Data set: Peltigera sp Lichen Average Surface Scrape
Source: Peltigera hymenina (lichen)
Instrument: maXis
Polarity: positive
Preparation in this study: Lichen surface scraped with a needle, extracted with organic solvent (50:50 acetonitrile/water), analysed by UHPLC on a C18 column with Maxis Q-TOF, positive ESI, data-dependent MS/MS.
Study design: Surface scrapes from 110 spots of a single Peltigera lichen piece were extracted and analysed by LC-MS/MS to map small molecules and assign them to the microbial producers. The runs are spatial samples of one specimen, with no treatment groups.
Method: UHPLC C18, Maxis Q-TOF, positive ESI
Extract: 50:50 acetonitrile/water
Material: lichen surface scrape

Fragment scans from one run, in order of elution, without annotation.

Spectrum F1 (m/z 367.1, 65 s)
79.2 4
112.8 4
113.0 4
122.3 4
129.1 4
136.3 5
139.0 9
149.0 5
160.0 4
161.9 4
162.6 4
165.1 11
167.0 14
183.1 6
183.4 4
184.1 6
202.1 4
203.1 4
205.1 4
233.6 4
248.5 4
261.9 4
305.9 4
317.0 5
336.0 4
365.1 20
365.1 6
367.1 100

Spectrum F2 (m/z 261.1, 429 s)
67.4 5
67.9 5
84.3 5
109.2 5
127.6 4
144.0 4
145.6 4
152.6 5
168.1 3
169.1 4
175.9 4
196.2 5
200.0 6
206.7 4
217.0 4
225.0 5
226.5 5
226.9 5
228.6 5
232.0 5
234.8 6
237.9 4
241.9 4
259.2 4
261.1 100
261.2 4

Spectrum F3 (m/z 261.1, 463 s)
74.5 6
77.7 5
112.8 5
115.9 5
117.8 8
120.6 6
129.7 5
135.1 7
149.9 6
152.9 5
153.0 5
168.6 7
191.8 7
192.9 5
209.9 6
214.9 5
215.4 5
221.9 5
231.7 7
232.2 5
233.4 7
241.1 5
245.9 7
247.9 5
249.9 6
259.1 10
261.1 100
261.2 6

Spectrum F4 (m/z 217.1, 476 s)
100.8 6
107.2 8
123.1 7
126.1 7
129.5 7
151.0 8
153.0 6
155.1 6
165.7 6
168.9 7
168.9 6
174.1 10
176.4 9
187.6 6
189.1 8
191.7 10
197.6 6
213.8 6
214.5 8
215.1 11
215.1 20
217.0 7
217.1 100

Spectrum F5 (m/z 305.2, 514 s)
47.5 9
75.3 9
83.9 11
130.0 8
138.3 7
166.1 9
193.6 10
197.9 8
213.6 9
214.9 9
222.9 9
235.0 8
236.9 8
243.9 13
263.0 9
266.6 10
271.9 10
275.4 9
281.9 11
282.9 9
285.2 8
287.2 8
288.1 8
288.7 8
291.3 8
303.1 9
305.2 100
305.3 8

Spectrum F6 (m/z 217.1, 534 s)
45.8 10
74.0 8
103.0 7
106.4 9
117.0 8
130.0 7
140.9 9
154.6 9
154.9 10
156.1 9
159.0 7
161.8 7
172.9 8
177.0 8
179.0 9
184.9 10
187.0 8
193.0 6
193.0 7
193.1 9
194.9 9
196.0 7
197.1 8
206.0 9
215.1 9
217.1 100
217.3 4

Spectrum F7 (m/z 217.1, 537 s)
63.9 10
69.1 8
70.7 7
89.0 11
98.0 8
102.0 9
130.5 11
131.6 8
133.9 8
135.1 7
147.0 7
156.6 11
157.3 8
159.0 5
163.2 10
165.5 7
172.1 7
176.9 9
178.7 14
179.1 8
182.5 7
189.1 9
199.0 7
199.9 8
202.6 10
217.1 100

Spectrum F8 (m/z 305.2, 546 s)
53.8 5
116.0 5
119.4 5
128.9 6
133.1 6
143.4 5
160.5 7
188.8 5
202.6 7
204.9 6
219.0 5
221.3 6
246.2 6
261.9 5
262.0 5
262.1 5
263.9 6
264.0 6
264.9 6
265.3 8
266.1 5
269.9 5
272.9 7
278.8 5
287.0 7
287.1 6
288.6 6
305.2 100

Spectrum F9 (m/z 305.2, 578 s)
59.5 7
86.1 8
119.6 8
153.3 8
169.9 7
182.0 9
182.1 7
184.5 10
206.7 7
209.0 9
214.1 6
216.8 8
227.9 9
228.7 11
230.2 9
238.9 6
245.9 8
257.0 8
261.9 6
263.9 8
265.5 7
281.9 11
283.9 7
284.5 8
286.0 8
286.2 7
305.2 100
305.2 10

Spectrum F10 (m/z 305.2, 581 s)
115.3 7
147.1 7
159.6 6
199.2 6
199.6 7
207.4 7
209.0 7
227.9 6
231.4 8
237.9 7
258.0 7
263.5 6
263.9 9
264.1 7
264.9 8
267.0 6
269.0 6
276.0 8
281.9 7
285.0 8
285.2 7
287.8 8
290.2 9
293.9 7
293.9 7
300.4 6
305.2 100
305.2 8

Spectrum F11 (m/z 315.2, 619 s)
76.7 8
88.0 7
120.5 7
122.1 7
131.9 7
133.1 8
138.0 7
139.1 7
162.1 8
195.5 8
208.0 9
217.1 7
221.9 7
223.4 8
230.9 12
245.9 7
257.1 7
257.9 7
266.6 7
273.9 7
274.9 9
275.9 12
282.5 7
308.0 7
309.9 7
310.5 7
311.9 12
315.2 100

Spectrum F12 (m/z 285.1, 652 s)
97.1 10
116.0 10
125.9 10
185.8 10
195.2 10
197.1 12
202.5 10
207.2 12
217.1 19
221.6 11
234.0 12
241.9 10
242.0 10
259.9 10
261.0 12
263.4 10
263.9 13
266.1 10
266.9 10
267.2 10
268.0 9
273.5 11
274.0 13
282.1 10
282.4 12
285.1 100
285.2 10
285.3 20

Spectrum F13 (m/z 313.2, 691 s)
62.8 4
75.4 4
79.9 3
120.0 4
135.0 3
141.4 3
142.1 3
157.0 3
199.4 3
202.4 3
208.1 3
221.1 5
224.3 4
232.1 4
247.5 3
258.2 3
264.7 3
267.1 3
273.9 3
274.0 4
280.2 4
290.7 3
291.9 3
303.7 4
310.3 7
311.2 5
311.3 12
313.2 100

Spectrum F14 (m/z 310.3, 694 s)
49.5 10
57.9 7
70.0 9
93.6 6
105.0 7
121.0 6
128.4 6
129.0 6
142.1 10
151.1 7
189.4 7
193.2 7
199.0 7
238.4 7
240.2 6
250.1 7
272.1 6
282.2 7
294.7 11
308.2 5
310.2 7
310.3 100
310.3 9

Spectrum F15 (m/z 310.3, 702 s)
53.7 6
98.6 6
105.6 5
114.0 5
116.0 5
117.6 5
130.0 7
130.4 10
155.1 7
183.4 6
200.9 5
219.4 6
223.1 5
233.0 6
234.9 5
235.4 5
237.1 5
246.0 6
247.9 5
251.2 7
255.5 6
264.0 5
267.1 5
279.1 7
300.2 6
310.1 5
310.1 5
310.3 100

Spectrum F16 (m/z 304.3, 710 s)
69.1 3
103.9 3
123.3 3
138.0 3
145.6 3
151.1 3
167.2 3
167.3 3
167.4 3
186.0 3
192.5 4
196.9 3
200.4 3
205.8 3
210.2 3
220.1 3
232.2 3
242.2 3
251.2 3
256.3 7
261.7 3
265.4 3
280.9 4
283.9 3
302.2 3
304.2 3
304.3 100
304.5 3

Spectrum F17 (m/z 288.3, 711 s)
57.1 11
90.2 8
134.3 10
135.2 9
151.0 7
158.9 11
169.1 10
184.0 7
184.1 7
189.8 8
198.7 7
223.0 8
225.2 8
226.2 9
240.9 10
247.9 7
252.9 10
259.3 7
263.5 8
268.0 7
276.9 7
280.1 10
288.1 5
288.3 100

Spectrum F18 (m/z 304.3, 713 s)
53.7 21
66.3 16
87.1 19
100.8 18
120.9 18
121.0 18
123.1 18
135.8 19
160.1 16
164.4 15
179.1 19
181.0 19
202.4 17
210.6 15
229.9 16
230.2 16
245.9 16
256.3 35
258.0 16
258.4 19
261.0 20
263.9 19
264.9 16
302.3 17
304.1 16
304.2 19
304.3 100
304.3 16

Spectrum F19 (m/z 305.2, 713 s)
47.9 5
74.3 7
89.0 4
108.2 6
119.4 6
131.4 6
162.1 6
172.9 5
179.3 5
197.6 6
200.3 5
216.9 7
227.9 7
253.7 6
255.5 6
256.3 13
257.9 5
262.8 7
262.9 7
263.9 5
271.4 6
277.9 5
280.2 8
282.9 7
295.3 5
303.1 5
305.2 100
305.3 14

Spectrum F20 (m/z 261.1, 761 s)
65.7 1
70.1 1
74.7 2
76.0 2
82.8 2
129.1 1
137.0 1
138.7 2
141.2 2
142.7 2
146.5 1
147.3 2
147.6 1
176.9 1
187.9 1
192.1 1
206.1 2
210.4 2
218.0 1
221.9 1
230.8 2
238.4 1
239.9 1
240.8 1
240.9 1
260.9 2
261.1 100
261.2 16

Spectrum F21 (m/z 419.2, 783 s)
148.7 7
271.2 7
280.1 8
289.9 11
290.3 7
291.3 11
294.2 8
295.2 10
297.8 9
301.2 8
303.1 9
305.4 8
319.3 13
319.9 8
351.9 7
357.0 10
359.2 8
361.9 8
368.0 9
371.3 10
384.8 8
388.0 13
394.8 7
405.3 8
412.7 7
417.2 7
419.2 100
419.3 5

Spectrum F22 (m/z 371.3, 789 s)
52.1 3
82.6 3
84.4 3
100.2 3
109.1 3
124.3 3
146.3 2
148.5 3
150.9 3
151.0 3
186.8 3
191.2 2
211.2 6
227.8 3
236.9 3
247.9 3
257.9 3
260.4 2
268.2 2
268.3 100
269.3 24
270.3 6
271.6 3
310.4 3
348.8 3
364.7 3
371.2 4
371.3 14

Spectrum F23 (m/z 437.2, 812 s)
79.8 3
137.1 2
203.6 2
222.2 2
227.1 2
249.2 2
251.0 3
273.2 2
293.9 3
298.3 2
303.1 2
330.3 2
336.2 2
357.4 4
358.3 4
358.4 2
359.4 3
369.0 2
378.2 2
381.4 2
383.3 2
386.4 2
421.4 5
422.9 2
437.2 100
437.3 3
437.4 2
437.4 3

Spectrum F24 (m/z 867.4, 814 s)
84.0 2
141.5 2
155.2 2
155.4 2
162.0 2
262.9 2
271.0 2
278.0 2
371.1 2
377.5 3
383.0 2
419.9 2
422.4 2
437.2 3
437.7 2
438.2 4
441.8 2
444.8 2
453.0 2
453.0 2
453.2 100
454.2 27
455.2 18
456.1 2
456.2 4
628.9 2
648.2 2
725.1 2

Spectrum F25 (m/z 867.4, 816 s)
65.7 3
120.5 3
134.2 3
178.1 2
200.5 2
203.1 2
227.9 2
232.3 3
263.7 3
277.8 3
286.9 3
288.3 3
293.6 3
316.3 3
321.3 3
345.6 3
351.3 3
354.1 3
404.7 2
423.1 3
441.9 3
453.1 3
453.2 100
454.2 41
454.6 2
455.2 20
670.6 2
699.3 3

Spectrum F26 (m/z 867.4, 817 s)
130.9 4
153.7 5
204.5 5
205.3 5
213.2 4
266.2 4
295.7 5
319.7 5
329.8 4
357.6 6
380.2 4
384.2 5
437.6 4
439.2 4
439.6 4
453.2 100
454.2 27
454.3 4
455.1 4
455.2 26
458.2 4
473.0 4
714.2 4
724.2 5
740.6 4
805.1 4
810.4 4
846.5 4

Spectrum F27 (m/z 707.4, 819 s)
162.9 3
172.9 3
176.2 3
236.6 2
293.2 3
295.3 2
317.0 3
329.8 2
344.7 2
350.7 2
380.0 3
389.8 3
391.5 2
391.9 2
412.6 2
416.4 2
434.3 2
436.9 3
437.2 100
437.3 3
438.2 35
438.3 3
439.2 18
440.2 3
527.1 2
580.7 3
611.0 2
612.2 2

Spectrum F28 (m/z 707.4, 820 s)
135.1 4
148.1 4
151.1 4
163.7 5
197.6 4
206.4 4
210.1 4
212.1 5
266.9 5
268.4 4
293.2 10
300.1 4
305.6 5
311.0 5
375.0 4
388.3 5
426.2 4
431.9 5
435.5 5
435.9 4
437.0 4
437.1 5
437.2 100
438.2 46
438.3 5
439.2 10
443.7 4
666.1 4

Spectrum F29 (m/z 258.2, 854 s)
52.2 26
53.0 39
77.7 29
85.3 31
104.2 41
104.3 32
109.1 74
112.1 29
125.8 31
128.6 36
136.9 29
144.3 36
156.7 27
162.1 37
179.7 30
189.9 36
217.3 34
233.9 28
235.9 30
235.9 34
236.9 35
240.2 100
241.2 20
241.2 28
244.1 26
256.3 26
258.1 30
258.2 70

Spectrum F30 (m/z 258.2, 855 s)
49.7 15
56.0 19
60.2 18
125.0 13
125.1 14
145.0 16
162.7 18
164.9 16
167.9 14
176.2 16
186.1 19
201.8 17
207.9 19
215.1 20
218.9 21
226.2 16
229.9 14
232.9 24
235.9 16
238.9 13
240.2 48
241.2 16
246.5 21
249.6 16
256.1 13
256.3 18
256.3 31
258.2 100

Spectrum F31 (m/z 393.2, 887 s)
88.7 7
145.0 7
187.0 7
187.1 8
204.1 7
240.9 7
244.2 7
264.5 7
266.1 9
286.9 7
288.7 8
291.2 7
301.1 8
301.2 10
303.3 8
334.3 7
336.1 11
351.8 9
365.2 7
365.9 7
373.1 9
373.3 7
377.6 8
378.3 7
390.3 7
391.3 18
393.2 100
393.3 14

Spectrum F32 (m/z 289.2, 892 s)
85.0 6
100.3 5
113.0 5
121.9 4
128.6 5
129.1 4
146.3 6
155.0 4
158.1 4
168.0 6
171.3 4
177.0 6
180.0 4
182.0 5
186.9 7
193.9 5
200.5 4
233.1 26
233.9 5
234.1 6
234.9 5
245.9 6
251.1 5
274.6 5
287.1 4
289.1 5
289.2 100

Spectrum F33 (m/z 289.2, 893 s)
105.1 9
121.0 7
135.6 9
138.6 6
161.0 8
177.0 14
191.9 8
198.6 6
207.9 9
220.3 7
226.0 10
233.1 31
234.1 8
248.9 7
251.2 7
252.1 9
262.4 7
267.6 9
286.1 7
289.1 5
289.2 100
289.2 7

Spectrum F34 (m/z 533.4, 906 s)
72.7 11
109.1 9
168.9 9
173.1 8
176.1 11
184.1 11
213.2 12
221.1 8
237.9 8
238.4 11
242.2 8
279.9 11
287.3 11
317.3 11
353.1 8
353.8 9
366.1 8
379.3 9
381.0 10
398.5 13
398.8 9
400.2 10
450.3 10
482.0 9
526.7 8
531.0 9
531.3 9
533.4 100

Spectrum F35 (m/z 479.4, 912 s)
94.8 6
112.3 7
154.2 8
156.0 6
179.1 7
197.9 6
226.2 7
250.2 6
283.8 6
318.8 6
321.3 37
333.2 6
349.9 8
398.3 7
421.4 42
422.4 17
425.4 6
435.3 6
435.9 6
441.3 7
459.4 8
461.3 7
461.4 22
462.2 9
462.4 21
463.4 7
479.4 100
479.5 6

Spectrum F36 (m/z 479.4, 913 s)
95.0 5
140.1 6
173.1 4
196.1 5
249.2 4
278.8 5
321.2 4
321.3 15
357.6 4
363.6 5
372.3 5
403.1 4
405.4 4
411.1 5
413.2 4
414.9 4
421.3 4
421.4 5
432.8 4
444.2 5
448.4 4
461.3 4
461.4 24
462.4 18
477.3 8
477.4 9
479.4 100
479.5 4

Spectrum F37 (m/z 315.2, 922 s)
88.7 7
107.1 9
122.1 7
128.6 8
154.1 7
158.0 14
161.6 9
171.0 9
172.0 8
174.0 9
178.9 7
180.5 10
184.1 7
189.0 8
192.6 7
199.0 8
204.9 8
212.5 8
219.1 7
228.1 9
233.1 9
275.9 7
311.9 8
312.2 7
312.8 9
313.2 7
313.2 11
315.2 100

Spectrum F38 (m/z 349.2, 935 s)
69.9 6
107.1 6
164.1 6
165.1 6
173.3 8
193.1 6
203.9 6
227.3 6
235.8 6
262.3 7
275.9 6
283.8 6
286.2 8
289.2 6
305.5 5
309.2 6
331.5 7
349.0 7
349.1 7
349.2 100

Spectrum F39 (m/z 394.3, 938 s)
89.1 7
114.1 7
127.0 7
169.0 6
180.6 6
187.1 7
193.3 6
221.1 6
250.1 6
256.2 6
258.4 6
262.4 8
263.1 6
269.0 6
284.1 6
293.7 6
310.2 6
337.3 6
353.9 7
361.0 7
363.1 6
363.2 7
367.5 7
389.8 6
391.3 8
392.3 20
394.2 19
394.3 100

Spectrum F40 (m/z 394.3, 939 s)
76.7 5
107.1 5
133.1 5
138.9 5
161.1 4
175.0 4
186.8 5
192.1 4
199.2 4
209.3 4
223.0 4
229.2 4
237.1 4
246.7 5
260.9 4
285.6 4
296.0 5
312.8 4
335.2 4
356.2 4
362.2 6
367.1 5
370.1 6
373.3 5
378.3 4
392.3 15
394.2 21
394.3 100

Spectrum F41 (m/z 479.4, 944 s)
103.1 8
112.5 8
125.1 8
144.6 7
156.0 7
168.1 7
211.2 8
225.1 8
274.5 7
309.2 7
313.0 8
319.3 8
321.3 22
328.6 7
338.6 8
379.2 8
394.3 7
418.2 7
421.4 32
422.4 12
424.4 7
425.1 9
458.6 8
461.1 8
461.4 57
462.4 34
477.4 12
479.4 100

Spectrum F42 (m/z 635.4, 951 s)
97.1 6
199.2 6
210.2 6
243.9 6
273.0 5
302.0 5
361.2 5
362.9 5
392.3 5
430.9 7
437.0 5
452.2 6
461.3 4
470.8 4
483.1 6
498.9 7
499.9 5
528.8 6
550.8 5
552.0 4
576.4 5
581.4 5
582.1 4
616.2 5
622.2 4
633.4 4
633.9 7
635.4 100

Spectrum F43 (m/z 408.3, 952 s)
109.1 39
121.1 56
125.1 45
167.7 55
183.1 60
189.2 36
217.2 38
235.1 43
240.5 35
250.2 37
250.8 49
268.9 39
278.2 46
293.1 46
309.5 61
337.8 37
353.0 53
369.0 48
389.3 45
393.4 40
406.3 43
408.1 41
408.3 100
408.3 93

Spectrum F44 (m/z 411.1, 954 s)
73.6 1
108.0 1
141.0 1
194.6 1
195.9 1
229.0 1
240.0 1
251.2 1
264.2 1
266.8 1
272.3 1
292.7 1
293.3 1
304.0 1
304.9 1
307.4 1
317.4 1
336.0 1
343.2 2
349.2 1
362.8 1
369.4 1
409.4 3
411.0 1
411.1 100
411.3 2
411.4 1
411.5 1

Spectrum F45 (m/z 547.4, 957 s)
153.1 7
173.1 5
195.2 7
218.1 8
256.5 6
269.2 6
316.4 5
337.1 5
340.2 6
408.7 6
414.3 8
432.1 6
441.3 6
481.3 6
483.8 5
489.2 6
511.4 7
528.4 10
535.1 7
537.6 6
547.1 5
547.4 100
547.5 5

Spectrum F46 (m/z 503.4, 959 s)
132.0 6
211.0 6
228.0 6
228.1 7
255.5 6
297.0 7
317.7 5
323.1 5
323.2 6
337.2 6
343.0 6
356.9 6
360.7 5
374.8 6
383.5 7
400.2 6
426.3 5
460.2 4
461.5 5
465.2 5
485.3 5
486.4 5
489.3 6
494.2 7
500.4 6
501.4 5
503.4 100

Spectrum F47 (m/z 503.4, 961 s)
167.2 6
173.1 5
189.0 6
204.8 5
217.1 4
226.1 5
227.0 9
271.2 5
280.0 6
287.8 7
288.9 5
293.0 6
302.1 4
319.1 4
337.8 4
357.6 4
408.5 6
425.3 4
437.2 5
438.2 5
443.4 5
451.6 5
461.1 6
463.3 5
482.1 5
500.8 5
501.4 6
503.4 100

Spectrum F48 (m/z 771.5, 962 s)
159.0 8
216.9 7
226.9 8
241.1 7
244.9 6
286.1 7
289.9 6
405.3 8
487.8 7
499.8 7
561.0 7
740.1 6
747.4 6
765.9 6
771.5 100

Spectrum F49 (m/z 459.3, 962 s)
112.7 5
133.0 5
182.2 5
183.1 4
207.1 5
214.9 6
227.0 5
251.9 5
255.0 5
282.8 4
285.8 5
286.5 5
293.9 4
300.5 5
301.1 4
312.5 4
329.2 5
380.2 5
393.2 5
415.3 5
425.6 5
437.2 5
437.5 5
456.3 5
456.4 8
457.2 5
457.3 7
459.3 100

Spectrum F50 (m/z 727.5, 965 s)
102.3 6
245.9 7
252.3 7
265.1 5
286.0 6
305.5 5
372.7 7
411.5 5
425.2 5
435.3 6
589.0 6
589.1 7
621.8 6
643.0 6
651.8 6
658.7 5
677.1 7
685.4 9
686.4 4
697.0 6
712.2 5
712.4 5
724.5 8
727.5 100

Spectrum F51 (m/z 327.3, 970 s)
120.0 9
140.1 8
151.2 10
177.0 10
184.9 12
189.9 11
191.2 12
245.9 12
248.6 9
261.1 11
261.9 9
267.2 10
285.3 5
286.3 8
287.0 9
304.3 8
325.2 10
325.2 8
325.3 13
327.2 11
327.2 100
